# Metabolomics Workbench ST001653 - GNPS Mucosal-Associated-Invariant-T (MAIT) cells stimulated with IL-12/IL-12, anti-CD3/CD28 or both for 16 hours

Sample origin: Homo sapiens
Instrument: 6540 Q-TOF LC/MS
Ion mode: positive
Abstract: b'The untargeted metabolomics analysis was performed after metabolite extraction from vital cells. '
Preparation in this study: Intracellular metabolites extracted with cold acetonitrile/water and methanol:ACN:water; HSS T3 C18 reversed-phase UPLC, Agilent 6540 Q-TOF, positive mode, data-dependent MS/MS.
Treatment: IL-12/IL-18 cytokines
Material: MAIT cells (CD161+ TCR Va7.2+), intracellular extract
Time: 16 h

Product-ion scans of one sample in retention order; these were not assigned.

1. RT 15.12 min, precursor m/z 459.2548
m_z = { 89.0603,90.9775,133.0638,189.0416,205.1068,233.0698,237.0571,244.9006,273.0755,288.1491,291.1577,305.1500,309.0287,317.8282,361.1758,365.8045,404.1321,459.2560 };
intensity = { 423,274,261,347,476,201,174,164,283,229,217,334,403,605,440,207,330,9999 };

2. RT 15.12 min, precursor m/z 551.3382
m_z = { 80.9454,90.9746,182.0321,227.1432,322.1341,379.1826,415.8115,424.2368,435.2052,443.9379,444.7332,446.8847,447.1258,447.7654,449.2030,512.1795,512.8633,551.3398 };
intensity = { 763,571,727,419,715,748,271,939,551,316,338,384,547,366,579,629,482,9999 };

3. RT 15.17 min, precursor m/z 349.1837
m_z = { 81.0319,124.1174,128.0355,138.1276,193.0815,239.1792,244.1060,275.1611,287.9618,289.7976,291.1760,303.1197,305.1709,316.3531,317.9886,320.1865,331.8980,349.1847 };
intensity = { 1084,497,413,1162,575,451,179,168,504,968,855,1503,530,332,434,3037,359,9999 };

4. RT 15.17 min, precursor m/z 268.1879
m_z = { 81.0694,84.9583,94.9661,97.1135,111.8706,156.0518,181.0781,181.1320,222.9167,236.0423,236.1591,236.1761,237.1596,237.2240,252.0351,252.1008,252.1418 };
intensity = { 2430,3647,450,643,1744,1368,9999,450,4875,3105,2265,1371,7177,471,6230,455,2734 };

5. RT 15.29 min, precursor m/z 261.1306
m_z = { 64.9774,90.9772,96.9598,126.0916,128.8873,128.9423,157.8965,173.8629,187.8859,208.0508,214.2136,216.2194,221.0763,233.0674,235.0278,246.2259,248.0800,261.1306 };
intensity = { 1379,1251,959,2505,2355,162,1588,729,521,290,499,203,507,622,546,314,1881,9999 };

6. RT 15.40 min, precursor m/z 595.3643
m_z = { 60.0784,121.8355,226.9499,290.0062,290.8375,336.1968,336.9971,406.1740,412.8637,415.1715,482.7141,506.7081,533.8615,537.1414,541.8239,549.2481,575.6689,595.3650 };
intensity = { 1080,329,482,215,196,797,561,534,220,188,374,212,211,768,183,333,366,9999 };

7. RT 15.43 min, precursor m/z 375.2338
m_z = { 107.0477,129.9884,142.9364,148.9095,177.0352,199.1313,214.9180,221.0498,249.1459,252.0301,278.2086,295.7958,318.3675,319.0792,329.1714,354.1978,359.2344,375.2349 };
intensity = { 384,310,276,484,679,465,333,951,467,240,249,385,203,256,215,497,203,9999 };

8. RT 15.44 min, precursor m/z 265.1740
m_z = { 97.0616,99.0427,119.0840,123.0683,144.0444,146.0262,162.0311,165.0878,169.0314,170.0345,170.0733,188.9497,207.1357,208.1394,208.1781,220.1605,237.1578 };
intensity = { 1213,4447,2630,6916,5820,656,1281,1707,1291,6420,923,355,4603,9999,1201,3733,3470 };

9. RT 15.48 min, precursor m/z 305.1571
m_z = { 64.9775,77.0959,123.0781,137.1273,145.0423,177.0142,181.0759,213.8855,233.1141,239.0246,240.8824,247.0774,247.1289,250.8401,285.8125,288.6876,290.2444,305.1584 };
intensity = { 2112,243,519,296,1083,946,202,463,1088,1456,303,358,380,690,543,615,446,9999 };

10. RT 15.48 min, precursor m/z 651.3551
m_z = { 84.0805,293.1733,310.9261,333.1176,419.2120,451.4093,482.1839,515.8483,524.8258,548.7863,561.7308,581.5945,596.0540,615.0279,624.2233,632.6829,651.3558 };
intensity = { 113,56,61,175,115,84,108,146,67,75,79,50,59,110,105,97,9999 };

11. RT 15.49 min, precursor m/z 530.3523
m_z = { 97.0628,155.0629,161.1149,189.0499,199.1325,200.1299,225.1477,260.0912,287.1844,427.2878,441.8225,463.2968,475.1657,481.8187,486.7135,490.3965,501.1459,501.2418 };
intensity = { 485,749,470,911,9999,583,573,803,577,759,535,957,886,535,547,478,1000,796 };

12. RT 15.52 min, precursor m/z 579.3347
m_z = { 89.0580,111.0413,259.9454,262.0780,329.8414,330.1682,348.1463,358.1028,373.0361,390.1994,391.2023,392.2101,534.9898,547.3091,547.6548,548.3231,550.3282,579.3337 };
intensity = { 209,265,103,117,128,138,153,182,105,1387,366,125,106,713,105,128,226,9999 };

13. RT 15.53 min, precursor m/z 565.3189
m_z = { 80.9470,140.1438,189.0523,213.1107,226.9454,245.0548,293.1333,321.1638,359.1175,413.1487,447.2329,466.2644,484.7471,490.2752,492.2339,547.3046,558.4833,565.3171 };
intensity = { 508,490,662,604,415,649,400,774,441,571,416,421,398,574,1418,475,1251,9999 };

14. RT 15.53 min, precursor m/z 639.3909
m_z = { 80.9473,158.9603,219.0930,227.0617,240.0034,390.2013,439.7460,454.8300,454.9010,508.3142,526.7495,536.9399,548.9651,578.8194,584.2819,592.3369,616.8132,639.3909 };
intensity = { 965,289,176,701,133,729,370,295,187,155,508,291,482,161,394,207,155,9999 };

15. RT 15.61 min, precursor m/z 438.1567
m_z = { 72.0808,77.0380,141.0006,158.0266,197.0428,214.0896,225.0757,226.0758,304.0860,332.1164,333.1176,337.0151,338.0173,339.0127,393.0785,394.0797,395.0756,396.0787 };
intensity = { 460,926,835,1835,687,1698,2053,867,890,4821,1122,1877,884,387,9999,3449,2844,691 };

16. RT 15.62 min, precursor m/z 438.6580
m_z = { 77.0390,141.0004,158.0263,197.0436,198.0437,214.0904,225.0742,226.0723,304.0856,332.1170,333.1125,337.0165,338.0162,339.0111,393.0784,394.0809,395.0752,396.0800 };
intensity = { 1196,1074,2477,976,514,1509,3437,1073,615,4348,1748,2102,546,625,9999,3073,4572,1042 };

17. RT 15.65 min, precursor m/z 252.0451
m_z = { 72.9450,77.0386,94.0249,95.0337,122.9740,130.9752,132.9923,134.9729,141.1457,146.9853,147.9837,149.9844,163.9768,175.9992,195.9732,206.1134,207.0998,211.9462 };
intensity = { 985,1316,1402,1037,2644,1345,1384,2361,1335,1044,4550,2649,1510,2125,9999,1395,1189,2834 };

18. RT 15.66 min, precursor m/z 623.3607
m_z = { 80.9474,81.0037,226.9534,327.3369,369.8880,382.0420,413.0941,413.7885,420.8995,485.2778,490.1418,490.8640,522.7934,550.1956,558.7188,591.3359,592.3405,623.3601 };
intensity = { 236,97,486,75,194,198,292,125,88,97,109,124,139,132,77,867,201,9999 };

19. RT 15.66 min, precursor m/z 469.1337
m_z = { 70.0654,89.0604,90.9778,133.0647,140.0164,163.0736,257.0365,258.0540,267.0572,284.1570,325.1018,326.0623,383.0535,395.0643,415.9326,451.1297,452.1308,453.1370 };
intensity = { 438,421,412,433,1067,369,1416,561,370,392,388,806,313,583,345,9999,2286,940 };

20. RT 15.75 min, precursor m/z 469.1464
m_z = { 77.0372,140.0165,199.9979,215.0464,243.9127,252.0386,257.0349,266.9994,327.1196,332.9078,355.8712,363.0762,393.1781,406.0618,423.1601,451.1295,452.1320,453.1282 };
intensity = { 643,2130,476,617,352,673,712,668,357,435,438,377,370,402,384,9999,2069,1778 };

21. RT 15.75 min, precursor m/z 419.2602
m_z = { 80.9477,90.9754,158.9626,194.0512,207.0947,240.8827,264.0062,268.0300,269.9497,282.9012,306.6831,337.1217,341.2645,353.0794,362.2020,389.1751,402.0326,419.2607 };
intensity = { 437,491,702,360,400,366,685,509,643,1020,480,503,2334,473,773,527,374,9999 };

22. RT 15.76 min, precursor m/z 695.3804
m_z = { 259.9078,288.9210,396.0045,428.9440,439.0603,441.8082,485.0845,485.1201,559.7745,615.3984,629.9844,645.8815,661.8924,666.2980,670.7684,677.6998,690.9519,695.3833 };
intensity = { 759,1009,878,486,603,573,568,740,710,700,631,923,520,693,1376,1228,523,9999 };

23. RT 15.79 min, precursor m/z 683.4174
m_z = { 289.2283,353.0115,356.9142,414.8568,419.2574,434.0704,480.8053,502.1783,506.6839,507.7841,532.7962,585.0991,587.3046,614.9893,616.2857,616.9697,634.8287,683.4168 };
intensity = { 310,263,916,379,425,433,296,342,340,769,595,354,286,241,419,284,269,9999 };

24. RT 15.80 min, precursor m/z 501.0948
m_z = { 80.9473,116.0715,212.1263,234.0402,252.0367,278.1047,288.0118,289.0179,289.0897,290.0085,290.0563,293.0620,298.0385,451.1255,452.1390,453.1302,465.1188,471.1346 };
intensity = { 3095,1514,854,1240,3974,868,9999,2099,1116,7153,2187,939,1445,8056,920,2237,2807,2693 };

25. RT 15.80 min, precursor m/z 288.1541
m_z = { 74.9304,77.0379,90.9763,98.9743,107.0586,143.0177,169.9910,179.1053,181.0980,214.0101,215.0141,238.0458,238.0755,239.0495,252.0348,270.0713,271.0479,288.1509 };
intensity = { 3916,2270,9999,2834,3650,2890,2480,3039,2854,2307,2237,6049,2722,3012,4526,2187,2512,3830 };

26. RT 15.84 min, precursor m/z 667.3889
m_z = { 82.9432,241.2308,253.1407,265.1020,277.0977,317.1690,445.4191,451.9955,460.0428,472.8972,531.1243,536.7144,553.6746,576.7249,622.8867,635.3590,663.6915,667.3853 };
intensity = { 224,290,200,146,213,161,236,113,129,137,237,147,349,221,132,497,127,9999 };

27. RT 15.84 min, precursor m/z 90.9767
m_z = { 77.8645 };
intensity = { 9999 };

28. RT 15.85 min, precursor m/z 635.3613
m_z = { 72.0814,80.9470,90.9751,288.9217,294.8983,362.9280,373.7701,384.7009,424.0892,437.1865,447.9063,449.1324,454.1628,475.7701,523.7841,562.3036,572.9781,635.3599 };
intensity = { 352,135,154,147,169,185,158,255,168,266,489,287,143,327,175,218,401,9999 };

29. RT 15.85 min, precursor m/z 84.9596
m_z = { 84.9098,84.9574 };
intensity = { 9999,381 };

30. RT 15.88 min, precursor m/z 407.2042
m_z = { 80.9472,84.9579,133.0857,195.9752,204.1084,214.0778,252.0383,291.1631,321.1670,323.1726,349.1932,350.1356,351.1400,352.1446,353.1415,361.1812,392.1828,407.2039 };
intensity = { 619,513,668,846,662,639,1006,461,405,446,508,884,4274,806,1059,438,852,9999 };

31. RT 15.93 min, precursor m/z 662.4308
m_z = { 67.0551,73.0255,89.0566,129.9846,151.1101,199.1324,200.1358,227.1033,243.1598,331.2113,490.3033,526.6735,527.9839,595.3679,596.3721,627.7222,647.3557,662.4301 };
intensity = { 1601,1274,1127,679,809,9999,1432,1028,2282,2335,644,736,617,1120,1820,669,642,7631 };

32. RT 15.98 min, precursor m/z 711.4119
m_z = { 108.9108,124.8704,226.9495,227.0026,275.1243,318.1530,330.9082,422.8737,461.2065,508.7870,590.2987,624.7678,645.0469,656.8258,666.9693,672.5332,679.3870,711.4103 };
intensity = { 197,303,446,139,552,548,156,413,366,317,192,169,193,230,199,302,852,9999 };

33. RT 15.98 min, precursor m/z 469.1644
m_z = { 101.0604,123.0426,157.0324,221.1391,222.9265,237.1050,271.1540,338.2010,338.8918,351.1148,383.1499,385.7601,403.7744,405.2257,427.2484,437.4234,455.7448,469.1708 };
intensity = { 1542,1046,776,1017,1196,960,1339,2688,933,868,1103,1417,1477,1008,1235,701,3017,9999 };

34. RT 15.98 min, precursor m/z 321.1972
m_z = { 87.0793,123.0408,123.0797,129.9856,145.0148,179.9919,199.1677,204.8883,218.1262,220.7596,225.9962,235.0438,264.9221,270.9863,276.9180,290.1738,296.9357,319.6943 };
intensity = { 6630,9999,3710,5106,3567,2820,7011,3462,2414,655,5121,3410,8284,2283,6127,2444,1436,1296 };

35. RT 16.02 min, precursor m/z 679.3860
m_z = { 101.0579,184.9028,279.7095,313.2806,342.9559,348.8781,352.8907,423.8580,476.8317,496.8439,514.6108,545.8480,575.3435,588.7045,614.3724,621.3603,637.5411,679.3869 };
intensity = { 189,87,77,62,159,78,73,131,112,75,64,88,143,107,81,64,67,9999 };

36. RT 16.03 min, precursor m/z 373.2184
m_z = { 123.0428,163.1110,166.0402,171.8283,175.0640,185.8925,210.8619,252.2393,253.9660,301.1219,301.1393,315.1168,317.1696,319.1127,319.1435,324.9498,357.2008,373.2176 };
intensity = { 1229,2411,776,425,1103,1401,810,547,278,1505,1162,1323,1416,1213,242,757,339,9999 };

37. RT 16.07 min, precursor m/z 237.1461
m_z = { 98.0602,98.1061,98.1268,105.0320,123.1143,123.1548,133.0125,133.0473,162.0675,162.0976,167.9132,195.9699,196.0081,196.9729 };
intensity = { 7328,570,282,4045,4772,284,3945,474,3669,423,772,9999,896,2311 };

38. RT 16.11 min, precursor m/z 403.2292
m_z = { 80.9489,95.0477,149.0561,199.0894,199.1299,212.1162,233.0685,273.1004,313.1939,327.8004,342.9668,346.1866,372.1625,372.2041,373.2013,377.1928,385.2310,403.2293 };
intensity = { 215,652,342,632,384,473,254,310,476,259,217,184,149,148,241,421,156,9999 };

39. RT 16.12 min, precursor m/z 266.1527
m_z = { 69.0806,81.0255,85.0631,92.1183,129.9855,155.1063,169.0457,179.9959,188.9116,191.8830,197.0798,204.9077 };
intensity = { 1899,6874,8534,4951,5497,9999,6542,3152,4536,2478,1670,5322 };

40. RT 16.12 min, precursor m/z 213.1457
m_z = { 77.0387,77.0852,77.1118,78.0423,80.0190,81.0710,84.9594,140.9167,141.0000,142.0015,148.9682,158.0299,180.0987 };
intensity = { 9999,140,271,1207,104,511,440,173,1437,115,386,326,117 };

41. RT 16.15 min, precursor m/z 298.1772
m_z = { 72.0050,84.9218,84.9584,89.0605,89.0883,89.1102,91.0993,94.0389,94.0787,138.8760,183.0883,190.8179,211.0970 };
intensity = { 1128,508,3039,9999,719,297,535,4223,449,1382,869,1322,2488 };

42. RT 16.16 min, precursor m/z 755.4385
m_z = { 158.9596,162.9976,416.8182,424.8840,517.9764,538.8160,547.1283,583.7357,597.0977,605.8718,631.2091,662.2508,665.7728,670.2586,688.0110,710.7798,723.4103,755.4396 };
intensity = { 195,388,242,251,544,328,209,231,192,343,611,205,334,229,215,512,639,9999 };

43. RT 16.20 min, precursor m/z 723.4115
m_z = { 82.9429,190.9161,309.0149,356.9050,432.2360,482.9504,484.7562,502.9292,589.8046,598.7183,599.0673,609.8227,632.6903,654.0040,676.8829,700.1072,708.6866,723.4110 };
intensity = { 448,222,431,208,279,253,223,216,279,413,290,223,293,289,208,187,191,9999 };

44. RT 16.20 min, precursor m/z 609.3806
m_z = { 87.0449,216.9242,221.1380,268.9406,288.9196,356.8296,405.8409,416.8771,425.2132,437.9261,464.8562,476.8474,493.8631,506.8201,523.9627,551.3263,595.7941,609.3816 };
intensity = { 403,323,534,503,467,402,350,861,373,342,436,309,461,518,1377,317,629,9999 };

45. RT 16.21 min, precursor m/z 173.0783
m_z = { 71.0187,96.9611,96.9959,97.0168,98.9609,135.0784,146.0849,146.1498,173.0792 };
intensity = { 491,3852,225,150,1444,1268,9999,273,1090 };

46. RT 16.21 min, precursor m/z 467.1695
m_z = { 89.0580,109.0994,113.0599,140.0244,169.0460,181.0837,218.9520,223.0899,227.1433,229.1408,265.1362,304.7961,332.1466,341.9670,349.1978,391.8074,395.2237,467.1686 };
intensity = { 2517,1892,2206,2375,1993,3586,1893,2112,3059,2187,1456,2469,3391,1589,2744,2213,1828,9999 };

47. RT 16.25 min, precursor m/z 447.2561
m_z = { 80.9466,119.0067,121.0766,158.9624,199.0566,205.0807,243.9646,252.1248,253.1613,257.9643,262.9190,288.8739,293.1747,317.1674,333.1994,401.2213,406.2045,447.2551 };
intensity = { 203,231,363,161,214,162,134,319,166,150,106,183,207,93,99,187,91,9999 };

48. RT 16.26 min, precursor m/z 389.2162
m_z = { 82.9435,83.0500,133.0840,145.0998,173.0460,175.0686,179.0117,183.1483,191.1028,196.1699,234.1190,248.8366,255.0986,275.1208,319.2740,332.2523,349.1432,362.8692 };
intensity = { 2327,3122,2524,1923,2213,2148,2146,2673,2119,9999,3893,2702,4098,4215,2907,1077,3008,2156 };

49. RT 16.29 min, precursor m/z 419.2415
m_z = { 62.9816,65.0478,80.9478,87.0426,90.9759,101.9730,121.0764,125.0940,207.1584,219.0625,220.1687,259.1676,316.9071,329.1685,341.2627,380.1232,403.2457,419.2402 };
intensity = { 3608,9169,4616,9071,7197,3972,9394,4646,3545,3449,5395,5517,5224,5292,5795,3369,2737,9999 };

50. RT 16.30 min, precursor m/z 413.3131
m_z = { 60.0548,64.9774,67.0138,69.0670,80.9484,89.0587,196.1302,199.1322,211.0658,216.1311,218.1501,219.1534,220.1655,224.9147,257.2865,309.1687,334.1165,350.1161 };
intensity = { 714,353,940,330,734,368,389,305,310,557,9999,1182,1763,597,324,364,967,290 };

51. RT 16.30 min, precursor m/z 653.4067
m_z = { 90.9749,167.0887,177.1112,190.0525,206.0253,207.0235,226.9490,252.8925,374.8638,478.8393,484.2458,507.2997,531.3533,532.3575,533.3387,536.8024,637.3833,653.4023 };
intensity = { 385,539,937,374,1106,442,347,538,347,338,318,391,1233,523,434,508,606,9999 };

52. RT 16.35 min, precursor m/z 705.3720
m_z = { 190.0500,515.3808,637.3854,638.3883,638.4972,639.3868,640.3864,659.3674,705.3713 };
intensity = { 757,316,9999,3772,108,1494,200,112,2890 };

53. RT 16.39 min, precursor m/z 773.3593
m_z = { 190.0513,199.1278,216.1226,515.3810,633.2835,637.3843,637.4973,638.0513,638.3860,639.3855,640.1909,640.3906,658.1920,663.9250,705.3728,706.3739,706.4310,773.3521 };
intensity = { 663,318,323,293,233,9999,264,212,4563,933,214,518,280,358,1705,637,281,2140 };

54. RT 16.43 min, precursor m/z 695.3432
m_z = { 190.0521,226.9511,515.3826,515.6692,573.3320,574.3489,616.4169,622.4145,637.3832,637.7792,638.3908,639.3894,659.3631,662.8491,665.3130,672.8409,691.5778,695.3451 };
intensity = { 1278,225,850,215,554,190,253,213,8944,367,2610,1395,260,317,178,268,188,9999 };

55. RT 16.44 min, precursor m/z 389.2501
m_z = { 151.1105,160.1162,162.1371,194.1220,194.1536,195.0626,196.1673,198.1841,248.1509,264.0002,274.0876,280.2286,331.0997,351.1425,369.1546,371.1804,374.2280,389.2498 };
intensity = { 562,278,256,512,2903,212,1074,3872,413,348,887,958,252,507,542,349,441,9999 };

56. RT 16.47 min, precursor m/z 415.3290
m_z = { 86.0960,90.9738,103.0740,154.0939,211.0631,215.0501,218.1506,218.2181,219.1544,220.1674,220.2467,221.1719,222.1739,293.3348,327.1810,331.0769,398.3246,406.1063 };
intensity = { 197,134,108,147,194,154,8227,182,1965,9999,120,961,355,108,199,192,143,169 };

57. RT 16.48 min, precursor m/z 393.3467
m_z = { 196.1689,197.1730,198.1851,199.1888 };
intensity = { 2220,629,9999,1063 };

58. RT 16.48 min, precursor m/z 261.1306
m_z = { 103.0958,123.1152,124.1147,128.0008,152.1184,167.0357,171.8492,188.1951,217.1560,218.9797,220.1725,220.2197,221.1656,221.1988,246.1088,249.2695,261.1309 };
intensity = { 515,101,695,849,605,617,630,166,452,63,1278,54,865,108,210,119,9999 };

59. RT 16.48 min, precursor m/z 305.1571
m_z = { 90.9747,90.9954,139.0722,139.1389,162.1075,165.0555,165.0918,189.0204,202.1038,202.1467,261.7650,266.1586,267.1625,289.1756,289.2299,290.2451,290.3187,305.1564 };
intensity = { 704,108,1232,87,290,807,106,324,771,96,525,1162,583,1102,94,2237,152,9999 };

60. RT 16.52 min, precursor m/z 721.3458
m_z = { 190.0480,508.0995,515.3809,528.6783,585.5408,604.8118,635.3662,637.3853,638.3861,638.8641,653.3569,653.4451,654.3594,655.3600,656.3655,659.2989,673.3080,721.3429 };
intensity = { 641,1109,770,479,686,450,459,4504,2267,778,9999,459,2937,3235,1982,559,463,1428 };

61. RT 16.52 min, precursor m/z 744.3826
m_z = { 80.9475,448.9391,495.0215,515.3757,541.9054,551.0651,600.7643,637.3852,638.1530,638.3856,639.3854,640.3890,659.3622,660.3630,699.3597,705.3677,726.2902,744.3805 };
intensity = { 1223,720,782,1280,702,968,971,9999,630,2900,1498,704,1892,1578,1010,983,1152,9818 };

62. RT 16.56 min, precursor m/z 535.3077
m_z = { 161.0470,228.9522,246.8654,251.0986,318.1737,321.1177,333.8742,334.1684,339.8187,341.1537,379.1584,401.1717,430.2026,453.0802,469.1797,479.0970,515.2771,535.3074 };
intensity = { 306,200,147,295,209,258,249,130,209,201,184,207,223,175,181,136,252,9999 };

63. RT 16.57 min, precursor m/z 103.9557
m_z = { 66.0015,73.5185,74.4011,86.0283,102.0201 };
intensity = { 877,839,1564,760,9999 };

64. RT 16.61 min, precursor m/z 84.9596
m_z = { 61.9335,76.5926,78.4797,84.9578 };
intensity = { 671,503,1346,9999 };

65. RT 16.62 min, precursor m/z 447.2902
m_z = { 80.9466,123.0394,157.1005,161.1295,218.1521,253.1408,277.1382,277.8104,294.1392,312.9123,314.8472,383.1129,389.2477,401.2301,405.0779,406.2897,426.1174,447.2916 };
intensity = { 214,453,147,319,129,220,457,201,227,207,400,420,226,353,302,432,348,9999 };

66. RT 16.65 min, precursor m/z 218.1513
m_z = { 69.0705,82.9433,129.0578,129.1025,129.1437,131.0824,133.1761,136.9280,136.9765,159.0475,163.1349,169.0833,170.0654,179.9940,218.1536 };
intensity = { 3220,4643,6010,257,198,2101,442,5048,454,2193,2163,738,2573,4465,9999 };

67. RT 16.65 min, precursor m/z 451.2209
m_z = { 67.0164,80.9467,87.0439,133.0850,193.0813,199.0910,203.9088,213.0721,267.1131,314.8437,377.1552,378.1604,393.4070,394.1537,395.1680,396.1661,397.1782,405.2250 };
intensity = { 3373,2270,2733,2171,1772,2491,2360,1928,1433,1104,9999,5908,1318,1663,9853,1239,1480,1576 };

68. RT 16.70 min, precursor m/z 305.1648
m_z = { 82.0735,82.0965,91.0521,109.0996,115.0402,129.9872,164.1123,164.1432,169.1205,169.8926,170.9591,176.9797,184.1273,194.8783,205.0719,247.1279,272.9898,273.1451 };
intensity = { 9999,1473,4265,4570,5542,1771,7857,1169,8347,1785,3160,4306,4414,6315,4217,9207,3552,6969 };

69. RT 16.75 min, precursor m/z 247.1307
m_z = { 68.9799,69.0315,69.0455,69.0568,74.9294,148.0920,157.0237,157.0440,189.0210,189.0551,190.1592,194.1132,208.8494,212.0543,230.1508,230.1983,231.0128,247.1299 };
intensity = { 6537,9999,2112,671,5473,942,3159,906,5576,482,573,7553,2195,934,6865,498,547,5126 };

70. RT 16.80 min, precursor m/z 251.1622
m_z = { 75.0426,96.0034,113.0611,135.1162,135.1623,138.0881,152.0591,162.9072,162.9360,162.9603,162.9802,212.9267,213.1906,221.1496,233.1534,251.1594 };
intensity = { 2307,933,1543,5673,273,2206,4397,8969,1340,526,408,2328,770,3200,3667,9999 };

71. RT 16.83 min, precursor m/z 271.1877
m_z = { 62.0574,70.0662,88.0750,102.0884,104.0683,106.0850,116.0670,123.1135,135.0008,141.0505,141.0895,149.1304,166.1668,174.1330,212.2369,254.2480,256.2645,271.1873 };
intensity = { 2044,2448,7304,547,1545,2744,641,695,1151,2032,722,1328,948,777,554,2319,3662,9999 };

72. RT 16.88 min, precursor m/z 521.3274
m_z = { 133.9804,242.1277,251.9138,261.1454,277.0457,288.9219,321.1638,335.1136,338.8608,351.1904,358.1191,409.2167,453.2593,456.7516,485.1330,504.2309,505.2787,521.3258 };
intensity = { 217,206,399,584,237,372,506,549,210,267,474,356,369,454,348,310,298,9999 };

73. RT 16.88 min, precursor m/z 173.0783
m_z = { 73.9459,86.1187,102.9388,132.8999,133.0749,146.0837,146.1380,146.1607,147.0920,147.8574 };
intensity = { 2956,864,1015,2282,1644,9999,213,1368,3130,812 };

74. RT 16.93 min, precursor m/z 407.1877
m_z = { 103.0734,105.0416,111.0773,123.0399,151.0856,157.0682,164.0538,221.1148,227.0927,240.1053,261.1949,315.1546,362.0746,362.3060,364.1740,365.1890,377.2272,389.1887 };
intensity = { 9217,4540,6552,9463,6780,6837,4001,4643,3855,8207,3330,3604,5981,4617,6797,5453,9999,6466 };
